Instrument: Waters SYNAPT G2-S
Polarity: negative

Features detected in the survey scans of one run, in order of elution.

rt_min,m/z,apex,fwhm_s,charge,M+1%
6.16,251.073,1.8e2,46,-,-
6.16,281.004,1.7e2,26,-,-
6.16,351.018,1.6e2,32,-,-
6.16,489.124,1.6e2,26,-,-
6.16,441.042,1.5e2,52,-,-
6.16,441.141,1.5e2,15,-,-
6.16,211.058,1.5e2,40,-,-
6.21,758.225,3.1e2,23,-,-
6.21,527.122,2.4e2,95,-,-
6.21,433.176,1.9e2,26,-,-
6.21,180.987,1.8e2,29,-,-
6.21,285.065,1.7e2,26,-,-
6.21,485.173,1.6e2,29,-,-
6.21,316.833,1.5e2,72,-,-
6.21,229.869,1.3e2,37,-,-
6.26,763.239,3.1e2,20,-,-
6.26,301.056,2.0e2,29,-,-
6.26,185.895,1.9e2,116,-,-
6.26,225.068,1.7e2,87,-,-
6.26,229.006,1.7e2,29,-,-
6.26,209.079,1.6e2,23,-,-
6.34,93.012,2.6e2,151,-,-
6.34,178.972,1.6e2,38,-,-
6.34,613.179,1.5e2,20,-,-
6.39,263.036,2.4e2,43,-,-
6.39,160.834,2.0e2,145,-,-
6.39,376.950,1.6e2,23,-,-
6.39,237.985,1.6e2,26,-,-
6.44,116.879,3.0e2,17,-,-
6.44,440.028,1.8e2,61,-,-
6.44,128.881,1.8e2,15,-,-
6.44,239.007,1.8e2,20,-,-
6.44,943.312,1.7e2,18,-,-
6.44,260.942,1.4e2,43,-,-
6.49,585.117,3.7e2,12,-,-
6.49,473.137,3.2e2,121,-,-
6.49,178.884,3.1e2,93,-,-
6.49,337.044,2.4e2,35,-,-
6.49,208.911,2.0e2,87,-,-
6.49,353.031,1.8e2,75,-,-
6.49,310.818,1.7e2,29,-,-
6.54,285.140,2.1e2,47,-,-
6.54,267.027,2.1e2,38,-,-
6.54,282.149,1.6e2,43,-,-
6.59,155.895,2.7e2,134,-,-
6.59,353.012,2.5e2,154,-,-
6.59,267.099,2.4e2,90,-,-
6.59,331.002,2.1e2,133,-,-
6.59,269.041,2.0e2,101,-,-
6.59,295.081,1.9e2,26,-,-
6.59,236.958,1.5e2,26,-,-
6.65,492.179,2.3e2,213,-,-
6.65,299.041,2.0e2,104,-,-
6.65,400.976,1.9e2,26,-,-
6.65,600.160,1.6e2,29,-,-
6.70,395.102,3.2e2,367,-,-
6.70,146.930,2.5e2,29,-,-
6.70,159.836,2.3e2,58,-,-
6.70,185.015,1.8e2,52,-,-
6.70,243.108,1.5e2,26,-,-
6.70,136.934,1.4e2,20,-,-
6.75,1043.301,3.0e2,61,-,-
6.75,365.103,2.5e2,125,-,-
6.75,695.212,2.4e2,29,-,-
6.75,322.096,2.1e2,145,-,-
6.75,399.130,2.1e2,81,-,-
6.75,197.920,2.0e2,157,-,-
6.75,223.052,1.8e2,64,-,-
6.75,336.106,1.7e2,20,-,-
6.75,239.962,1.5e2,35,-,-
6.82,967.313,4.0e2,216,1,50
6.82,327.099,2.5e2,105,-,-
6.82,299.078,2.4e2,78,-,-
6.82,397.224,2.4e2,61,-,-
6.82,505.156,2.4e2,35,-,-
6.82,659.163,2.2e2,203,-,-
6.82,222.927,2.2e2,52,-,-
6.82,355.120,2.1e2,32,-,-
6.82,290.973,2.1e2,29,-,-
6.82,285.030,1.8e2,73,-,-
6.82,503.139,1.5e2,26,-,-
6.88,857.203,3.9e2,12,-,-
6.88,514.138,2.6e2,113,-,-
6.88,1031.202,2.5e2,78,-,-
6.88,171.040,2.0e2,35,-,-
6.88,293.105,1.9e2,20,-,-
6.88,169.026,1.7e2,26,-,-
6.93,817.213,4.1e2,78,-,-
6.93,645.216,3.6e2,37,-,-
6.93,439.219,2.8e2,113,-,-
6.93,557.133,1.7e2,41,-,-
6.98,920.235,2.8e2,12,-,-
6.98,1003.325,2.7e2,40,-,-
6.98,485.171,2.0e2,312,-,-
6.98,281.002,1.6e2,32,-,-
6.98,144.998,1.5e2,26,-,-
7.03,383.214,3.7e2,99,-,-
7.03,860.207,3.5e2,12,-,-
7.03,256.143,3.3e2,180,-,-
7.03,497.154,3.2e2,81,-,-
7.03,172.926,3.0e2,32,-,-
7.03,612.170,3.0e2,40,-,-
7.03,188.988,2.6e2,108,-,-
7.03,655.184,2.5e2,151,-,-
7.03,544.116,2.4e2,90,-,-
7.03,257.963,2.1e2,23,-,-
7.03,257.118,2.0e2,76,-,-
7.03,86.977,2.0e2,35,-,-
7.03,159.008,1.9e2,46,-,-
7.03,283.051,1.9e2,93,-,-
7.03,309.093,1.7e2,52,-,-
7.03,430.984,1.7e2,29,-,-
7.03,437.039,1.6e2,44,-,-
7.03,405.044,1.6e2,35,-,-
7.08,386.974,3.7e2,78,-,-
7.08,198.952,3.4e2,38,-,-
7.08,193.977,3.2e2,321,-,-
7.08,313.088,3.0e2,124,-,-
7.08,333.014,2.8e2,257,-,-
7.08,128.970,2.8e2,296,-,-
7.08,295.049,2.5e2,32,-,-
7.08,377.025,2.2e2,41,-,-
7.08,164.961,2.2e2,356,-,-
7.08,199.025,1.9e2,41,-,-
7.08,269.077,1.6e2,52,-,-
7.13,287.118,3.1e2,96,-,-
7.13,776.266,3.0e2,35,-,-
7.13,295.082,2.7e2,29,-,-
7.13,395.113,2.6e2,20,-,-
7.13,250.929,2.5e2,38,-,-
7.13,337.116,2.2e2,32,-,-
7.13,323.035,2.0e2,49,-,-
7.13,297.061,1.9e2,90,-,-
7.13,251.074,1.5e2,29,-,-
7.18,295.070,2.5e2,84,-,-
7.18,519.183,2.3e2,78,-,-
7.18,330.999,1.6e2,14,-,-
7.18,479.199,1.6e2,29,-,-
7.23,313.063,2.4e2,35,-,-
7.23,274.882,2.3e2,46,-,-
7.23,201.040,2.3e2,69,-,-
7.23,665.818,2.2e2,38,-,-
7.23,154.006,1.9e2,46,-,-
7.31,349.078,3.1e2,184,-,-
7.31,230.902,3.1e2,139,-,-
7.31,296.912,3.0e2,235,-,-
7.31,251.004,2.8e2,78,-,-
7.31,171.004,2.7e2,75,-,-
7.31,367.082,2.5e2,93,-,-
7.31,554.060,2.5e2,104,-,-
7.31,293.033,2.4e2,273,-,-
7.31,151.980,2.2e2,20,-,-
7.31,463.141,2.1e2,81,-,-
7.31,516.145,2.0e2,26,-,-
7.31,249.025,1.9e2,110,-,-
7.31,100.890,1.7e2,20,-,-
7.36,963.302,3.1e2,69,-,-
7.36,285.103,2.6e2,52,-,-
7.36,384.022,2.5e2,20,-,-
7.36,327.136,2.2e2,20,-,-
7.36,412.043,2.1e2,87,-,-
7.36,223.039,1.8e2,63,-,-
7.36,503.139,1.8e2,32,-,-
7.41,671.222,3.3e2,70,-,-
7.41,315.067,3.3e2,145,-,-
7.41,114.948,2.4e2,14,-,-
7.41,146.932,2.2e2,29,-,-
7.41,393.090,2.0e2,47,-,-
7.41,806.116,1.9e2,69,-,-
7.41,219.023,1.9e2,171,-,-
7.41,156.837,1.9e2,23,-,-
7.41,251.039,1.8e2,50,-,-
7.41,354.077,1.8e2,26,-,-
7.41,248.943,1.6e2,23,-,-
7.46,128.881,2.2e2,58,-,-
7.46,353.010,1.9e2,46,-,-
7.46,258.945,1.8e2,32,-,-
7.46,215.050,1.8e2,29,-,-
7.51,431.028,2.7e2,70,-,-
7.51,395.106,2.5e2,26,-,-
7.51,565.116,2.3e2,93,-,-
7.51,473.127,2.3e2,49,-,-
7.51,489.122,2.0e2,15,-,-
7.51,767.270,1.8e2,38,-,-
7.51,167.969,1.8e2,52,-,-
7.51,220.067,1.4e2,58,-,-
7.56,437.107,4.1e2,15,-,-
7.56,313.051,3.9e2,29,-,-
7.56,371.109,3.1e2,165,-,-
7.56,133.999,2.6e2,203,-,-
7.56,325.045,2.6e2,41,-,-
7.56,269.041,2.4e2,49,-,-
7.56,209.007,2.1e2,209,-,-
7.56,1044.305,2.1e2,29,-,-
7.56,263.036,1.9e2,47,-,-
7.56,196.948,1.7e2,26,-,-
7.56,488.130,1.5e2,26,-,-
7.61,876.179,4.0e2,14,-,-
7.61,267.062,3.3e2,35,-,-
7.61,453.231,2.6e2,93,-,-
7.61,290.973,2.4e2,46,-,-
7.61,474.114,2.3e2,125,-,-
7.61,431.036,2.0e2,61,-,-
7.61,171.041,1.9e2,26,-,-
7.61,697.229,1.7e2,84,-,-
7.61,198.952,1.6e2,41,-,-
7.61,382.110,1.6e2,32,-,-
7.61,742.227,1.4e2,41,-,-
7.66,267.047,3.1e2,136,-,-
7.66,201.956,2.1e2,81,-,-
7.66,160.834,2.0e2,145,-,-
7.66,951.329,1.9e2,41,-,-
7.66,354.092,1.8e2,20,-,-
7.71,323.071,3.1e2,366,-,-
7.71,135.922,3.0e2,157,-,-
7.71,585.152,2.2e2,107,-,-
7.71,159.836,2.1e2,90,-,-
7.71,274.990,1.9e2,32,-,-
7.71,387.145,1.9e2,20,-,-
7.79,305.965,2.8e2,376,-,-
7.79,286.965,1.9e2,20,-,-
7.79,167.046,1.8e2,235,-,-
7.79,349.114,1.7e2,55,-,-
7.79,383.212,1.7e2,17,-,-
7.84,185.970,2.7e2,145,-,-
7.84,150.985,2.7e2,98,-,-
7.84,313.124,2.6e2,314,-,-
7.84,337.061,2.3e2,116,-,-
7.84,348.827,2.2e2,84,-,-
7.84,156.838,2.2e2,52,-,-
7.84,229.006,2.1e2,20,-,-
7.84,336.108,1.9e2,52,-,-
7.84,411.235,1.9e2,104,-,-
7.89,240.959,2.6e2,116,-,-
7.89,178.937,2.2e2,43,-,-
7.89,114.894,2.0e2,15,-,-
7.94,126.859,3.5e2,93,-,-
7.94,253.052,3.2e2,151,-,-
7.94,116.879,3.0e2,98,-,-
7.94,258.940,2.7e2,29,-,-
7.94,238.979,2.5e2,67,-,-
7.94,134.846,2.1e2,78,-,-
7.94,195.991,2.0e2,70,-,-
7.94,86.955,1.9e2,93,-,-
7.99,408.042,2.6e2,79,-,-
7.99,385.053,2.3e2,84,-,-
7.99,323.049,2.3e2,58,-,-
7.99,806.123,2.1e2,47,-,-
7.99,223.018,2.0e2,32,-,-
7.99,1031.204,1.9e2,67,-,-
7.99,316.832,1.8e2,58,-,-
7.99,639.251,1.4e2,34,-,-
8.04,313.062,2.3e2,29,-,-
8.04,114.947,2.0e2,107,-,-
8.04,178.912,1.8e2,49,-,-
8.04,295.050,1.6e2,15,-,-
8.04,503.136,1.3e2,41,-,-
8.09,410.015,2.6e2,78,-,-
8.09,153.917,2.0e2,26,-,-
8.09,235.841,1.6e2,35,-,-
8.09,599.164,1.6e2,29,-,-
8.14,323.007,2.2e2,34,-,-
8.14,183.037,1.9e2,24,-,-
8.14,505.172,1.8e2,49,-,-
8.14,227.082,1.4e2,23,-,-
8.14,435.121,1.3e2,35,-,-
8.19,193.018,1.8e2,46,-,-
8.19,354.088,1.8e2,20,-,-
8.19,136.934,1.8e2,66,-,-
8.19,468.988,1.6e2,40,-,-
8.19,383.006,1.4e2,20,-,-
8.27,155.896,3.0e2,84,-,-
8.27,130.944,2.1e2,29,-,-
8.27,441.138,1.9e2,23,-,-
8.27,357.033,1.7e2,37,-,-
8.27,440.028,1.6e2,44,-,-
8.27,217.031,1.4e2,38,-,-
8.32,384.021,2.6e2,66,-,-
8.32,431.027,2.6e2,61,-,-
8.32,337.045,2.4e2,90,-,-
8.32,310.037,2.0e2,24,-,-
8.32,802.274,1.6e2,32,-,-
8.37,243.879,3.6e2,556,-,-
8.37,431.034,2.5e2,75,-,-
8.37,236.993,2.4e2,84,-,-
8.37,1175.347,2.1e2,61,1,81
8.37,293.106,2.0e2,52,-,-
8.37,327.147,1.9e2,46,-,-
8.37,225.068,1.9e2,66,-,-
8.37,655.189,1.8e2,24,-,-
8.37,251.074,1.7e2,20,-,-
8.42,185.895,2.7e2,152,-,-
8.42,382.040,2.2e2,73,-,-
8.42,333.087,1.8e2,43,-,-
8.47,199.025,2.3e2,78,-,-
8.47,353.015,2.3e2,95,-,-
8.47,519.184,1.8e2,38,-,-
8.52,292.840,2.8e2,55,-,-
8.52,207.949,2.0e2,26,-,-
8.57,328.064,3.0e2,213,-,-
8.57,267.058,2.7e2,38,-,-
8.57,283.089,2.5e2,168,-,-
8.57,171.004,2.1e2,81,-,-
8.57,222.947,2.0e2,38,-,-
8.57,381.054,1.9e2,119,-,-
8.57,379.039,1.8e2,23,-,-
8.57,267.028,1.6e2,20,-,-
8.57,158.835,1.3e2,20,-,-
8.63,395.118,2.8e2,50,-,-
8.63,287.119,2.3e2,191,-,-
8.63,968.315,2.2e2,84,-,-
8.63,323.033,1.8e2,29,-,-
8.63,281.039,1.7e2,38,-,-
8.63,209.965,1.7e2,75,-,-
8.68,658.161,3.4e2,46,1,59
8.68,250.928,3.0e2,55,-,-
8.68,178.883,2.5e2,63,-,-
8.68,653.258,2.3e2,41,-,-
8.68,154.007,1.9e2,41,-,-
8.68,167.969,1.8e2,58,-,-
8.68,393.088,1.7e2,43,-,-
8.68,283.126,1.4e2,23,-,-
8.75,817.218,4.1e2,49,-,-
8.75,505.154,3.0e2,64,-,-
8.75,285.104,2.8e2,38,-,-
8.75,257.960,2.6e2,171,-,-
8.75,383.214,2.6e2,191,-,-
8.75,298.049,2.3e2,107,-,-
8.75,485.103,1.9e2,93,-,-
8.75,469.114,1.9e2,26,-,-
8.75,561.284,1.7e2,32,-,-
8.75,257.082,1.7e2,32,-,-
8.75,269.041,1.6e2,29,-,-
8.75,274.990,1.6e2,26,-,-
8.81,223.053,2.1e2,137,-,-
8.81,397.187,2.0e2,67,-,-
8.81,198.952,1.9e2,32,-,-
8.86,164.970,3.4e2,125,-,-
8.86,295.048,2.3e2,64,-,-
8.86,167.046,1.9e2,55,-,-
8.86,220.067,1.8e2,75,-,-
8.86,1017.328,1.7e2,23,-,-
8.86,599.162,1.6e2,40,-,-
8.91,818.219,2.7e2,41,-,-
8.91,188.988,2.4e2,67,-,-
8.91,325.045,2.0e2,29,-,-
8.91,354.075,2.0e2,47,-,-
8.91,297.061,1.9e2,67,-,-
8.91,196.912,1.5e2,21,-,-
8.91,209.027,1.5e2,24,-,-
8.96,367.225,2.9e2,82,-,-
8.96,283.051,1.9e2,55,-,-
8.96,257.118,1.7e2,50,-,-
8.96,134.846,1.7e2,21,-,-
8.96,405.045,1.6e2,20,-,-
8.96,616.128,1.4e2,49,-,-
9.01,931.217,4.1e2,12,-,-
9.01,119.932,3.6e2,67,-,-
9.01,963.299,2.0e2,73,-,-
9.01,156.838,2.0e2,12,-,-
9.06,853.335,3.6e2,17,-,-
9.06,673.236,3.3e2,58,-,-
9.06,286.963,2.9e2,283,-,-
9.06,201.955,2.5e2,23,-,-
9.06,173.056,2.5e2,61,-,-
9.06,160.834,2.1e2,29,-,-
9.06,197.920,1.8e2,52,-,-
9.06,243.108,1.7e2,49,-,-
9.06,793.333,1.7e2,14,-,-
9.11,103.939,3.6e2,148,-,-
9.11,312.992,2.1e2,122,-,-
9.11,180.987,1.6e2,110,-,-
9.11,225.031,1.5e2,17,-,-
9.16,267.061,2.8e2,58,-,-
9.16,351.056,2.7e2,69,-,-
9.16,365.021,2.4e2,43,-,-
9.16,323.040,2.3e2,26,-,-
9.16,353.034,1.7e2,35,-,-
9.24,151.980,2.7e2,309,-,-
9.24,172.926,1.9e2,23,-,-
9.24,208.910,1.9e2,72,-,-
9.24,250.054,1.9e2,67,-,-
9.24,155.895,1.8e2,43,-,-
9.24,293.037,1.7e2,23,-,-
9.29,256.948,3.2e2,191,-,-
9.29,377.025,3.0e2,165,-,-
9.29,311.109,2.5e2,171,-,-
9.29,471.161,2.4e2,55,-,-
9.29,818.217,2.2e2,58,-,-
9.29,222.926,2.2e2,110,-,-
9.29,301.055,2.1e2,23,-,-
9.29,159.836,2.0e2,189,-,-
9.29,323.104,1.9e2,21,-,-
9.29,299.041,1.8e2,41,-,-
9.29,237.986,1.6e2,35,-,-
9.29,178.913,1.6e2,23,-,-
9.29,654.265,1.4e2,35,-,-
9.34,796.297,2.8e2,15,-,-
9.34,160.955,2.4e2,128,-,-
9.34,171.040,2.0e2,49,-,-
